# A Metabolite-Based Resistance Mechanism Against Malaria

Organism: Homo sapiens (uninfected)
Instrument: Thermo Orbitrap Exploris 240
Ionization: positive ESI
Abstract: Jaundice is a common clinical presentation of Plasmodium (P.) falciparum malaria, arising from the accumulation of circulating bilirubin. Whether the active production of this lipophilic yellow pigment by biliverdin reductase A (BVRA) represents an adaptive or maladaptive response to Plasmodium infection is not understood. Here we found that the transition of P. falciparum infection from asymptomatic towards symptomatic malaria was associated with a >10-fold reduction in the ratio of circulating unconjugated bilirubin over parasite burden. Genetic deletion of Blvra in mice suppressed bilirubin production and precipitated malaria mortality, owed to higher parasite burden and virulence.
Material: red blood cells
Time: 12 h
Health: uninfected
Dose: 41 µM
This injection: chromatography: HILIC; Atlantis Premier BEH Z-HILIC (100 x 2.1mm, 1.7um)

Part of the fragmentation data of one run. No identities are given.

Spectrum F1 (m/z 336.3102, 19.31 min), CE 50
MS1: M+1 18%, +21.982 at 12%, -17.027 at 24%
|| 质荷比 || 相对强度 ||
|| 63.9541 || 100 ||
|| 82.9055 || 84 ||
|| 102.8490 || 91 ||
|| 300.1526 || 86 ||

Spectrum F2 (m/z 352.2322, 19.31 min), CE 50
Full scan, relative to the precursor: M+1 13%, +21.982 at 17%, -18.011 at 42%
|| 质荷比 || 相对强度 ||
|| 73.0494 || 95 ||
|| 76.6871 || 83 ||
|| 112.8011 || 85 ||
|| 160.6438 || 100 ||
|| 198.4477 || 76 ||
|| 247.6365 || 77 ||
|| 331.4392 || 79 ||
|| 340.5002 || 89 ||

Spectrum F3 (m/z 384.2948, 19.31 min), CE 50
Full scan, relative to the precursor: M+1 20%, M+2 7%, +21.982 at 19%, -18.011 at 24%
|| 质荷比 || 相对强度 ||
|| 58.8903 || 62 ||
|| 59.0492 || 100 ||
|| 183.9576 || 58 ||
|| 198.0788 || 58 ||
|| 308.3165 || 56 ||

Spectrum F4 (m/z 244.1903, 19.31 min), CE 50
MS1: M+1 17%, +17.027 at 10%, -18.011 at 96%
|| 质荷比 || 相对强度 ||
|| 50.0084 || 91 ||
|| 51.8106 || 89 ||
|| 53.6389 || 89 ||
|| 67.5577 || 76 ||
|| 70.1649 || 92 ||
|| 71.3591 || 91 ||
|| 147.2060 || 100 ||
|| 167.9538 || 96 ||
|| 181.6274 || 98 ||

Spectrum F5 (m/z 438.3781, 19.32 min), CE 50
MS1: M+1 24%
|| 质荷比 || 相对强度 ||
|| 52.6444 || 69 ||
|| 53.9362 || 68 ||
|| 57.8879 || 65 ||
|| 72.2120 || 79 ||
|| 75.7137 || 68 ||
|| 89.0599 || 100 ||

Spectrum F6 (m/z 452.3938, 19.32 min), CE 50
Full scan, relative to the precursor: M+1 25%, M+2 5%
|| 质荷比 || 相对强度 ||
|| 59.2613 || 97 ||
|| 89.0597 || 81 ||
|| 96.2287 || 80 ||
|| 144.6402 || 84 ||
|| 153.0126 || 79 ||
|| 168.4169 || 81 ||
|| 181.3167 || 100 ||
|| 235.0373 || 79 ||

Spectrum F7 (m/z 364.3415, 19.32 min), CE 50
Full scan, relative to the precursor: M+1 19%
|| 质荷比 || 相对强度 ||
|| 82.4009 || 100 ||
|| 256.6501 || 90 ||
|| 274.9887 || 81 ||

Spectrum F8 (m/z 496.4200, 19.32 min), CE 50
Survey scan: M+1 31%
|| 质荷比 || 相对强度 ||
|| 53.7313 || 85 ||
|| 62.0904 || 83 ||
|| 89.0600 || 100 ||
|| 90.4077 || 81 ||
|| 125.0961 || 75 ||

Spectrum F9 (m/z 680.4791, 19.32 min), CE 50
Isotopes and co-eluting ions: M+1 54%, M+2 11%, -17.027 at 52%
|| 质荷比 || 相对强度 ||
|| 77.2604 || 96 ||
|| 80.8417 || 97 ||
|| 136.4516 || 91 ||
|| 664.2036 || 100 ||

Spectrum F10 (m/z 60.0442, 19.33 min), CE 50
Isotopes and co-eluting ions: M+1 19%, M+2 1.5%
|| 质荷比 || 相对强度 ||
|| 43.0178 || 32 ||
|| 60.0443 || 100 ||

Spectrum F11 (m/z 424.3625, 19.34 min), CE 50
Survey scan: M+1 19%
|| 质荷比 || 相对强度 ||
|| 76.4803 || 74 ||
|| 78.2251 || 100 ||
|| 83.2724 || 87 ||
|| 89.0601 || 84 ||
|| 148.6011 || 76 ||
|| 167.7507 || 85 ||
|| 176.2207 || 77 ||
|| 213.0955 || 90 ||

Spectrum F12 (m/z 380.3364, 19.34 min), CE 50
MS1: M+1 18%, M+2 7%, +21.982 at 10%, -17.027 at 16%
|| 质荷比 || 相对强度 ||
|| 57.6923 || 100 ||
|| 63.1983 || 93 ||
|| 73.3207 || 97 ||
|| 95.1155 || 90 ||
